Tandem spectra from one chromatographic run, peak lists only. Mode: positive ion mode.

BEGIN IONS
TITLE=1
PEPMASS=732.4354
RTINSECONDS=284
133.0826 20
200.9389 18
256.2437 15
283.1661 15
353.0479 15
449.3393 27
467.3610 100
468.3643 29
532.8140 15
547.2108 16
567.2836 20
568.1481 15
651.3906 21
651.6370 18
693.4031 54
729.3326 50
730.3598 21
732.4318 62
END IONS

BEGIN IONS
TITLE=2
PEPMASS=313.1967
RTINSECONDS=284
87.0319 19
95.0387 22
149.0530 40
177.0883 33
190.0749 22
198.0683 19
226.0713 21
228.0362 19
229.0072 23
253.0485 20
254.0576 100
255.0558 47
271.0619 39
282.0521 82
283.0392 32
299.0523 27
300.0684 71
313.1977 97
END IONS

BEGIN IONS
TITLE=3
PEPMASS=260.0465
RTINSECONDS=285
132.9598 17
166.9998 9
167.0501 8
168.9844 9
169.0405 8
186.0300 19
190.9965 8
195.0332 51
196.0314 9
207.0295 9
209.0125 16
210.0155 10
223.0618 41
224.0641 50
225.0430 88
226.0423 100
227.0369 47
228.0377 26
END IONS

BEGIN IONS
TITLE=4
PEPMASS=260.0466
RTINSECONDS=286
169.0341 14
178.9786 6
186.0298 23
189.9725 5
195.0322 37
197.0124 6
206.9846 10
207.0223 8
208.0276 10
209.0072 20
223.0615 54
224.0618 100
225.0411 94
226.0400 69
227.0202 15
227.0381 21
252.0294 7
260.0462 34
END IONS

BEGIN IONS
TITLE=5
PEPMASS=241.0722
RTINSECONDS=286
91.0580 5
178.1182 5
191.0016 7
198.9512 6
205.1169 5
207.0301 12
208.0279 5
209.0101 17
223.0626 50
223.1547 4
224.0621 20
225.0415 100
226.0400 28
227.0247 8
END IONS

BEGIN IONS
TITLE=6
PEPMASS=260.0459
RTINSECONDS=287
149.0574 11
166.9794 12
167.0232 16
186.0224 26
191.0541 12
195.0311 25
197.0242 11
209.0081 17
210.0122 15
213.0788 11
222.9988 13
223.0532 21
224.0652 47
225.0458 92
226.0417 100
227.0407 40
228.0473 32
232.1428 12
END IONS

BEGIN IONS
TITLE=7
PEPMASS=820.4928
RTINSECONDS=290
133.0837 37
177.1094 45
211.0740 19
324.0623 23
339.0459 21
342.0696 19
367.0803 64
368.0869 33
369.0930 21
509.1898 27
537.4023 62
538.3823 19
555.4146 100
671.2274 63
672.2411 31
781.4531 31
817.3787 20
820.4882 93
END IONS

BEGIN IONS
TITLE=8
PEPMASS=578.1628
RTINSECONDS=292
204.0403 6
271.0574 11
343.0702 9
350.2542 8
357.0588 13
362.0572 15
370.0639 8
371.0125 7
371.0572 68
372.0536 9
373.1228 9
379.0682 21
380.0642 10
386.0785 50
394.0937 9
395.0826 19
401.1048 8
578.1602 100
END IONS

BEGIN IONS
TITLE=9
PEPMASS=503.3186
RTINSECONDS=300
101.0945 6
176.1304 5
177.0023 5
233.0829 5
281.9630 3
283.2048 4
290.0373 5
294.9770 4
322.1266 6
333.2328 4
349.2436 4
414.2087 4
415.1997 3
451.4699 3
473.6604 5
500.1597 3
501.3024 5
503.3202 100
END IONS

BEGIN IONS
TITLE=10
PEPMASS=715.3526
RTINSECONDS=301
86.0948 4
148.1211 4
178.0678 5
215.1349 5
229.0728 4
242.1392 4
335.1570 4
351.2385 9
352.2632 8
382.8793 4
407.2371 6
432.2688 4
553.2826 4
628.7122 6
712.3506 8
713.3444 11
713.4164 4
715.3542 100
END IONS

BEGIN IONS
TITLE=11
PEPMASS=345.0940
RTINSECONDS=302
167.0091 10
184.1222 11
241.0810 9
250.9242 9
254.9220 9
258.0413 11
269.0484 9
284.0679 31
285.0685 20
291.1923 9
292.1235 10
310.1515 9
312.0634 12
313.0702 37
316.0378 8
330.0702 8
343.0707 9
345.0917 100
END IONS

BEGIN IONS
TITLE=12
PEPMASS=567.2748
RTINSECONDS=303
119.0125 8
147.0468 4
239.1637 4
277.1917 5
285.0930 5
297.0982 5
319.2960 5
363.0856 5
389.1321 5
402.2426 6
483.2107 6
501.9442 5
504.8783 4
523.7162 6
547.3452 7
564.3549 7
565.2551 8
567.2781 100
END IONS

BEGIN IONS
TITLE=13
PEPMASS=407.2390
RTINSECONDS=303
99.0805 9
101.0587 12
115.0364 10
161.0307 15
171.1154 7
237.1524 13
274.0067 9
281.1000 9
289.2132 16
301.1085 8
307.1283 8
315.1057 12
316.1826 11
333.1730 7
360.1687 14
392.2171 7
405.2125 12
407.2423 100
END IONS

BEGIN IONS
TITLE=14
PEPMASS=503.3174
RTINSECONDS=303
178.0809 8
191.0389 9
279.1526 27
281.0403 13
281.1000 9
291.2232 9
299.1147 7
322.9592 9
376.9640 9
392.9530 9
403.7205 15
444.4877 10
451.1105 13
454.1872 9
484.3675 9
489.2773 8
501.3664 9
503.3145 100
END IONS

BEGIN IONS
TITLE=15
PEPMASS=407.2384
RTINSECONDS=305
127.0422 7
186.0828 5
191.9666 6
216.9949 7
217.1201 5
225.0565 4
233.0597 5
238.9617 7
247.0792 5
270.9595 5
271.1679 5
292.1361 7
321.1684 9
343.1542 7
365.1111 5
375.0755 4
405.2108 16
407.2376 100
END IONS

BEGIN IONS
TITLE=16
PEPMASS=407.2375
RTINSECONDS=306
95.0835 12
145.0653 12
175.1322 10
219.1064 7
225.0709 9
226.1313 7
235.1326 9
241.1061 7
268.0713 8
286.0704 13
296.9398 8
349.1332 9
359.0850 9
362.9583 7
383.1356 8
405.1555 10
405.2740 11
407.2413 100
END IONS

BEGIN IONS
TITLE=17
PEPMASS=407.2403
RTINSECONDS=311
140.0691 6
163.0745 5
183.0447 5
187.1076 7
211.0236 9
223.0663 8
226.0490 8
241.0680 44
246.9847 4
251.1693 7
253.0239 5
262.9859 6
299.0227 5
323.1226 4
346.0721 5
353.2391 7
405.1520 27
407.2389 100
END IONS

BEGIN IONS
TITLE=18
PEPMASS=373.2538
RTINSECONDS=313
168.0521 6
177.0120 4
198.0087 6
272.9260 5
283.1673 4
298.1156 4
300.0604 5
302.0379 9
328.0551 6
329.0521 4
329.0911 9
330.1212 6
331.0280 6
342.0635 4
343.0775 18
345.0593 27
360.0782 21
373.2563 100
END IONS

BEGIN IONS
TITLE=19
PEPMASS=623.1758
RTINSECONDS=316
212.0332 7
282.0271 7
290.0415 6
320.0386 7
330.0588 7
373.0775 9
393.0693 13
400.0777 12
401.0717 83
402.0616 7
409.0816 45
410.0738 9
416.0924 43
419.0656 6
425.1117 14
593.1420 7
608.1560 10
623.1738 100
END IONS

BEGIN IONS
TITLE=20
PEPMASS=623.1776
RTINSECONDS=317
89.0585 16
99.0427 13
181.0110 9
284.0659 10
330.0528 10
392.3060 12
401.0727 64
404.0834 14
407.1029 11
409.0839 15
415.3539 11
416.0932 21
425.1148 42
431.1115 10
447.0476 9
498.0320 10
579.0079 10
623.1779 100
END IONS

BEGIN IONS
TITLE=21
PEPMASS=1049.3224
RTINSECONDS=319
335.0547 5
365.0985 100
366.1008 20
707.2099 22
708.2133 6
END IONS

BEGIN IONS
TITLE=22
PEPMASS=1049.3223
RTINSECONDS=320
365.0979 100
366.1020 18
707.2064 28
708.2177 10
END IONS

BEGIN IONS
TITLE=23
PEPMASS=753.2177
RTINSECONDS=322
165.1309 4
282.1474 4
319.6768 5
335.0513 7
347.2079 5
361.1949 5
365.0978 100
366.1017 28
367.1099 7
384.3391 5
407.2408 10
408.2372 8
411.1088 7
472.7199 5
486.7300 4
527.2482 4
621.0046 6
685.3854 5
END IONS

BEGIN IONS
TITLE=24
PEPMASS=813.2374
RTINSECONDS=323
86.0966 10
177.0151 11
395.0696 41
407.2381 55
408.2385 37
409.2466 10
410.0933 17
410.1680 10
411.1071 11
411.2165 11
425.1203 100
426.1219 30
429.2339 10
441.2561 10
466.1425 10
585.9899 13
648.9718 10
810.4219 19
END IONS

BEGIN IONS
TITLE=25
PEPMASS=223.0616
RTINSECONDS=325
158.9799 32
159.9699 29
164.9368 29
164.9807 27
183.0877 37
184.9785 56
200.9698 32
207.0306 22
209.0105 100
209.9971 32
221.0109 34
END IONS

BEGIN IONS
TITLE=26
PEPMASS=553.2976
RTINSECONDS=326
91.0505 6
127.0350 5
217.1663 5
248.9061 6
262.1260 6
279.2008 7
296.1505 10
331.1067 6
336.1572 7
421.2822 9
449.2675 8
479.2663 10
480.2575 6
483.2808 9
510.1603 7
550.3646 7
551.2836 100
553.2986 90
END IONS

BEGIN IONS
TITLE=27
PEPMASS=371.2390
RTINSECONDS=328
189.0163 5
199.0511 5
204.0673 5
211.1325 8
215.1113 4
219.2098 4
223.1521 6
228.1271 4
241.1832 4
267.0644 4
273.0518 4
277.0497 4
311.0932 6
314.0878 4
327.0543 8
355.0619 6
369.2235 4
371.2386 100
END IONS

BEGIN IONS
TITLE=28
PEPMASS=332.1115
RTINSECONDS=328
129.0508 10
163.1101 12
167.0324 10
186.9796 13
211.0621 15
228.0635 26
231.0635 12
242.0438 13
245.0621 13
271.0703 12
286.0617 27
299.0688 22
300.0438 12
302.0708 22
315.1913 10
316.0799 11
318.1319 13
332.1075 100
END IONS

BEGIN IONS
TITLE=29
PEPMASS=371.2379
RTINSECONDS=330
89.0603 6
159.0010 6
173.1166 9
187.0255 7
215.0560 7
216.1479 9
244.0414 8
257.0152 5
270.9868 9
295.0833 5
305.0133 5
321.0205 9
329.0444 6
356.0593 6
357.0577 6
369.1722 5
369.2256 6
371.2379 100
END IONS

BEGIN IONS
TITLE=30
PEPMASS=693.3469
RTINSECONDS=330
206.9195 10
207.9340 9
327.0314 8
369.1367 8
373.1385 6
382.9899 6
397.1000 8
441.7979 7
467.1289 11
469.2029 9
508.1237 6
536.8106 7
618.2204 7
624.7679 8
690.5135 9
691.4391 6
691.4981 8
693.3392 100
END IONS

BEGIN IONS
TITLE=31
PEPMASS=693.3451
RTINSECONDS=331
81.0698 7
97.0269 5
165.1241 7
167.0176 6
261.1219 6
269.1755 12
308.1451 5
339.8463 7
369.2596 5
423.2784 5
425.0814 7
455.1213 7
469.2020 7
480.7198 5
517.5540 5
557.1487 5
597.1609 6
693.3454 100
END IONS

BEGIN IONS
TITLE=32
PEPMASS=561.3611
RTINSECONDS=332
112.0325 4
117.0887 7
147.1206 4
149.1298 5
173.0749 5
226.0479 5
283.1592 5
291.0439 4
311.0421 4
316.0985 6
380.0768 6
433.1493 5
526.4966 4
535.1021 4
542.0691 5
558.1428 4
559.3379 8
561.3591 100
END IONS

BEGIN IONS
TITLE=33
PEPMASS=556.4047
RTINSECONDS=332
87.0442 18
97.0676 18
117.0904 44
184.1210 26
233.1767 42
234.1729 19
275.8532 20
291.2098 22
346.0571 16
370.9307 19
380.3767 18
393.1204 17
411.0943 18
480.2256 22
514.2512 17
538.3071 17
554.7500 17
556.4037 100
END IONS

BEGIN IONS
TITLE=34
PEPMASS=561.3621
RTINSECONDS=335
117.0862 8
181.0627 9
192.1439 10
193.1528 7
233.0507 11
321.0694 9
331.2218 8
433.1990 9
434.1830 9
477.9755 8
517.1959 9
519.1801 9
541.3421 16
541.3773 8
559.2937 9
559.3320 8
559.3732 12
561.3609 100
END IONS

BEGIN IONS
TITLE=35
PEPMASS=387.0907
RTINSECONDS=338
121.0259 27
182.1442 24
238.8442 28
245.0415 31
257.1909 27
311.0583 24
313.0724 26
331.0790 100
332.0796 53
335.9071 35
341.0735 25
343.0838 89
356.0881 86
364.0790 32
367.0125 24
373.1274 36
374.1035 55
387.0901 61
END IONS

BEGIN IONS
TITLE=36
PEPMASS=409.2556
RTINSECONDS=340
177.0542 6
245.0708 4
263.0399 6
293.0746 7
298.0816 9
328.2039 8
333.0350 8
334.0335 8
338.0741 5
351.1111 7
359.0710 6
387.0862 11
395.0924 7
398.2136 8
400.0458 5
404.0475 9
407.2378 13
409.2551 100
END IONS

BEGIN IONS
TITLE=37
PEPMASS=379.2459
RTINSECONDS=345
119.0840 5
184.0931 7
195.0014 3
216.1250 10
292.1325 5
296.8081 5
313.0770 5
315.0671 6
332.9998 5
353.1988 4
357.1132 4
359.1259 6
361.0452 4
361.0859 5
376.1222 5
377.1089 4
379.2455 100
END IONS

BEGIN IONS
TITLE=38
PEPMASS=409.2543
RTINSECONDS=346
95.0081 8
117.0927 8
200.1165 4
221.1317 4
232.0849 4
237.0748 6
287.1130 4
291.0460 6
336.9943 4
340.1178 4
361.1087 4
381.0565 5
407.2199 6
409.2560 100
END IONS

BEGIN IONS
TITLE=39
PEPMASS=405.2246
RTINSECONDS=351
99.0806 7
100.0849 7
140.1039 5
221.1482 5
274.0800 8
281.1313 5
298.1193 7
299.1141 14
324.1714 7
373.0865 11
385.1940 10
386.2566 5
388.1092 8
389.1913 6
395.2002 7
403.1345 9
403.3094 5
405.2215 100
END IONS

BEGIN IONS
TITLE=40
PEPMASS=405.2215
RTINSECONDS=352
162.9167 7
173.0788 7
191.0631 9
193.0871 6
201.0052 6
229.0804 8
250.2050 8
269.1710 6
275.0385 6
285.0922 9
331.0972 7
365.1299 8
374.1029 11
385.1661 8
385.2256 6
396.1983 8
403.1338 12
405.2204 100
END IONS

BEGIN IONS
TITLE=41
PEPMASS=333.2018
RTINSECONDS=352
131.0027 4
131.0660 4
149.0559 4
155.9910 3
157.0953 4
244.3023 7
245.0677 5
289.1762 7
331.1135 3
331.2020 4
333.2032 100
END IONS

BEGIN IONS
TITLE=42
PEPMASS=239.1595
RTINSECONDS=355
93.0683 4
101.0217 7
109.1015 10
136.8982 7
159.1196 5
181.0411 7
181.1199 7
195.1030 9
239.1627 100
END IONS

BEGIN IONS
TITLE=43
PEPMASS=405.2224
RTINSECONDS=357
189.1080 3
191.1095 4
200.9940 4
243.0818 8
246.0307 4
261.0687 4
277.1382 3
293.1350 4
299.0487 4
331.9548 4
347.0724 7
355.1561 4
376.0627 3
385.1375 4
388.1059 4
402.1385 4
403.1455 6
405.2222 100
END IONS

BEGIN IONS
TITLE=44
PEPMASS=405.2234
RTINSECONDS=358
165.0492 3
259.0601 3
304.0546 5
317.0262 7
329.0667 4
347.0779 5
357.0555 7
357.1917 4
358.0712 6
360.9894 3
367.1841 3
373.0804 6
375.0688 27
376.0686 3
390.1013 3
391.0891 3
403.1367 7
405.2217 100
END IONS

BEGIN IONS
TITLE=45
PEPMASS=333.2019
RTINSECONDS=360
99.0413 4
101.0593 4
149.0535 3
175.1424 2
181.1093 6
254.2166 3
257.1917 3
283.0884 3
308.9296 8
312.1252 2
314.9807 3
315.1373 5
331.1157 3
331.1919 7
333.2010 100
END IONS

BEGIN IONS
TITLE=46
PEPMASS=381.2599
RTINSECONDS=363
119.0847 11
163.1471 5
187.0740 6
271.1495 6
271.2038 6
273.1645 5
348.2147 10
357.8170 7
362.2247 17
365.2300 9
370.1501 13
379.2414 14
381.2622 100
END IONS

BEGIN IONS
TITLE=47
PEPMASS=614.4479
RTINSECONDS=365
79.0542 19
117.0928 42
118.0946 26
153.1310 22
176.1304 20
233.1856 28
274.1877 22
351.2097 19
394.1185 34
403.9480 23
408.8388 19
412.1130 25
540.9117 19
541.2397 19
546.1668 20
575.1761 20
611.3446 20
614.4523 100
END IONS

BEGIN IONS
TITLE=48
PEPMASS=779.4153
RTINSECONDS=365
85.0279 4
250.1528 4
285.1807 5
286.0840 4
338.0281 4
374.1174 5
394.2687 4
395.0853 4
469.2064 9
480.3077 6
497.0479 4
506.9906 6
551.3132 4
686.9120 5
696.2770 6
776.3873 5
777.4189 15
779.4178 100
END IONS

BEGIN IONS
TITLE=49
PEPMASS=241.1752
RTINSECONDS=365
81.0309 100
97.0673 7
109.0607 7
121.0887 6
133.0503 10
135.0773 8
139.0715 17
140.0774 7
142.0567 19
153.0881 20
154.0954 6
177.9769 5
183.1313 19
184.1251 4
185.9829 6
187.0912 5
199.0494 6
241.1720 7
END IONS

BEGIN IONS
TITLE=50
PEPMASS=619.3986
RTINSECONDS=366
107.0860 9
131.0664 9
133.0914 15
152.0884 9
177.1239 10
194.0335 11
209.1127 13
212.9117 10
264.9352 10
267.0829 10
267.9370 9
316.9694 9
336.0318 10
403.0763 10
573.1546 13
616.2661 9
616.4968 11
619.3979 100
END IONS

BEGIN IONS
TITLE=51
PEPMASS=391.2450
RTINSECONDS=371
113.1298 3
196.1196 3
198.0098 3
217.0771 2
229.0763 2
299.0918 2
316.1037 3
328.0832 4
331.0620 4
341.0705 6
345.0921 2
346.0934 2
356.0837 6
359.0742 19
374.1062 5
389.0770 3
389.1263 48
391.2440 100
END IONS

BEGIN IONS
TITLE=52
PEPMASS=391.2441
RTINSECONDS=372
81.0702 5
160.0098 5
205.0818 6
239.0324 4
247.0526 5
252.9932 6
307.1465 5
313.0672 6
316.0570 5
331.0782 18
356.0824 6
359.0742 20
360.0681 6
373.0808 7
380.0878 5
389.0871 5
389.1203 53
391.2409 100
END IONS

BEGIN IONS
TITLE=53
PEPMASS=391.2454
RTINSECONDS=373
133.0960 8
214.0544 6
215.0141 7
229.0753 6
273.1091 6
313.0708 12
324.0547 8
341.0716 8
344.0507 7
345.0962 7
356.0861 17
359.0728 40
361.0629 6
379.4359 8
380.9841 7
389.1216 100
389.1889 9
389.2353 13
END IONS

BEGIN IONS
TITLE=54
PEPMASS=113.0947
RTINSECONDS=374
80.9938 6
84.0127 4
90.9578 5
95.0849 19
113.0960 100
END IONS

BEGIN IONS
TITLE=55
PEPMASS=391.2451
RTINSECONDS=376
161.0113 6
227.0730 6
228.0170 7
297.0346 5
302.0658 8
311.0594 6
313.0714 9
331.0781 18
344.0514 15
347.1829 6
356.0844 17
359.0685 11
372.2490 7
374.0881 8
374.2520 9
379.1226 6
389.1225 51
391.2448 100
END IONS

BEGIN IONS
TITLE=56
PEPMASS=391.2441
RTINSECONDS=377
123.0782 2
149.0288 2
197.0075 2
255.0610 2
283.1469 3
298.0393 2
331.0789 9
332.0749 2
341.0656 4
348.1590 4
359.0727 6
369.1740 2
373.0902 2
375.2489 3
381.2253 3
389.1211 38
389.2294 4
391.2452 100
END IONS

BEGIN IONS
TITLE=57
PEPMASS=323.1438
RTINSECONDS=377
83.0505 5
145.0507 8
147.0542 100
148.0555 6
175.1491 7
302.9381 4
305.2424 4
315.0475 5
321.2461 4
323.1450 60
END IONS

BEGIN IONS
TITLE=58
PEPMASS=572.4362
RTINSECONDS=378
93.0482 15
175.1313 35
229.1669 14
238.0288 22
278.2062 16
285.9749 16
291.2224 14
302.1371 16
363.1179 13
373.1932 16
415.6679 13
427.7877 16
472.5327 16
481.2628 15
526.4979 36
558.9161 14
570.4087 15
572.4355 100
END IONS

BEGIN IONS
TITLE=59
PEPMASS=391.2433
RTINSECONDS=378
183.1308 4
201.0898 6
217.1014 5
221.1413 5
225.0418 5
243.1576 5
283.0427 6
296.0176 6
311.0816 5
313.0685 8
356.1011 6
359.0693 17
364.8806 5
369.8648 6
389.0733 5
389.1216 52
389.2196 5
391.2439 100
END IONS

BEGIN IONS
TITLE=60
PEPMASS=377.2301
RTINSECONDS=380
149.0110 13
199.0196 11
205.1792 7
241.1798 6
271.0585 8
296.9660 8
301.1518 8
304.9103 6
316.9618 7
317.9398 5
330.0791 8
334.9031 9
353.9208 7
359.2100 10
360.0861 9
368.1544 7
375.1089 12
377.2309 100
END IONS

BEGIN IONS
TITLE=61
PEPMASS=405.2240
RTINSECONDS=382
79.0506 9
112.9226 10
133.1008 11
183.0268 12
217.1821 10
228.0569 12
243.0897 9
269.8783 9
277.0348 16
287.0667 13
332.9360 12
347.0735 9
360.8882 9
361.1562 12
361.2007 14
373.0964 11
403.1260 10
405.2230 100
END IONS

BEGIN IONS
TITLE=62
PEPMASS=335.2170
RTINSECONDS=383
109.0606 74
171.1317 41
176.9454 56
193.0088 62
201.1525 77
262.0700 33
271.0280 31
271.8662 31
271.9230 28
274.0094 64
298.0754 33
304.0544 90
333.1921 100
END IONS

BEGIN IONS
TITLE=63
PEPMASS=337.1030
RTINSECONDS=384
100.9854 5
131.0064 5
151.0067 6
153.8949 6
202.9872 6
205.1628 4
238.1798 5
260.9956 4
277.1811 8
301.0508 5
303.2271 7
319.2104 5
335.1844 4
335.2257 9
337.0997 100
END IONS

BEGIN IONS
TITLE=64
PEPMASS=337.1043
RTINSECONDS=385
133.0616 9
141.0914 6
173.1272 8
177.1171 6
253.0486 4
263.0034 4
268.9473 8
278.9594 8
279.1628 9
291.1971 5
292.1996 18
309.0742 11
312.9518 11
315.8972 13
335.2201 11
337.1087 100
END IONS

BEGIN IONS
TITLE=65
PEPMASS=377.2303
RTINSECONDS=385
82.9342 7
170.0846 7
176.0994 10
230.1460 8
267.1573 7
286.0838 8
288.9875 6
298.0764 8
303.9347 9
306.1170 11
320.2591 7
357.0608 6
357.2007 7
360.0820 7
375.0478 11
375.0917 19
375.1339 8
377.2322 100
END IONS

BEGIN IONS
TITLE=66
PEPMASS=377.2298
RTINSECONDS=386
135.1189 5
159.1351 8
173.0215 7
191.1005 10
228.0154 7
228.9124 9
229.0713 8
277.2204 12
306.0848 8
315.1656 7
318.9863 7
330.6920 8
335.1737 11
359.0616 8
369.1491 8
375.1150 21
375.2118 14
377.2309 100
END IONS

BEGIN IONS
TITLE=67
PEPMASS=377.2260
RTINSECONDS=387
81.0323 8
107.0841 7
155.1013 15
193.0762 8
201.1478 9
223.2052 20
254.1652 8
286.0796 9
290.8109 19
298.9253 8
322.2259 7
347.1273 11
361.0833 11
363.2960 7
375.1047 6
375.1275 7
375.2058 15
377.2303 100
END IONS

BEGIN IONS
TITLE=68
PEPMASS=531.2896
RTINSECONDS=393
121.0654 3
133.0832 4
145.1170 4
250.0666 5
251.1292 5
283.1601 5
303.1502 4
316.1772 4
323.1669 5
371.0362 4
397.0850 4
436.9584 6
451.7617 5
480.7283 3
515.3573 5
528.3854 3
529.4065 5
531.2896 100
END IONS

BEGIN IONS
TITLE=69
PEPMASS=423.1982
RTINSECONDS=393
124.0755 9
133.0877 9
177.1640 9
195.0043 8
227.1212 10
277.2209 9
285.1418 9
325.1667 8
325.6711 8
390.4557 8
393.1939 9
395.2039 11
397.2256 11
402.1639 9
403.1045 10
421.1430 10
421.2509 15
423.1965 100
END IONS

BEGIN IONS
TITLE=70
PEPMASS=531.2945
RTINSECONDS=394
85.0258 8
130.9991 6
145.1176 7
146.1069 10
251.1271 15
285.1618 8
303.1548 7
327.9835 6
384.1399 6
387.2518 6
391.2137 7
428.1884 6
436.0880 10
443.0552 9
474.1084 7
474.7417 6
515.3444 18
531.2919 100
END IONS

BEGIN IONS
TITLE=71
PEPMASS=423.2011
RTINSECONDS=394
149.1374 47
159.0777 57
172.9403 49
187.1083 73
224.1008 51
243.1066 100
249.1701 45
257.9881 49
265.0873 55
279.1591 61
285.0869 57
285.1298 65
286.9300 59
311.1951 88
330.9561 47
381.7848 57
385.8581 65
407.2004 55
END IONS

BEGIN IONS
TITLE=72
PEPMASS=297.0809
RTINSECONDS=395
151.1212 11
197.9753 10
207.0301 13
209.0110 23
221.0277 9
225.0372 40
227.0226 23
248.9827 10
265.0213 11
266.9968 69
267.0434 10
267.9936 18
281.0485 54
282.0534 13
283.0289 100
284.0298 29
285.0166 19
297.0849 15
END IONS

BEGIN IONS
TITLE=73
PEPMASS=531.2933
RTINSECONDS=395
81.0693 12
140.9607 6
141.0659 7
225.0625 6
247.1639 9
296.9260 8
303.1530 8
312.1418 8
325.1178 8
344.8934 6
371.2357 7
395.6837 8
403.2820 7
516.3558 6
529.2744 7
529.3123 11
529.4468 9
531.2945 100
END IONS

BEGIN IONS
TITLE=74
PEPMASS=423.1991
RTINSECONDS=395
190.8543 13
275.0454 9
285.1660 10
331.1506 8
343.9200 7
349.8582 5
375.0042 8
376.6689 9
378.1456 11
388.9246 5
389.4742 9
404.2456 8
405.9577 7
421.2163 18
421.2509 24
423.2008 100
END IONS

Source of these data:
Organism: Citrus sinensis
Mass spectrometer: maXis 4G
Material: leaf
Extract: ethanol (100%)
Study: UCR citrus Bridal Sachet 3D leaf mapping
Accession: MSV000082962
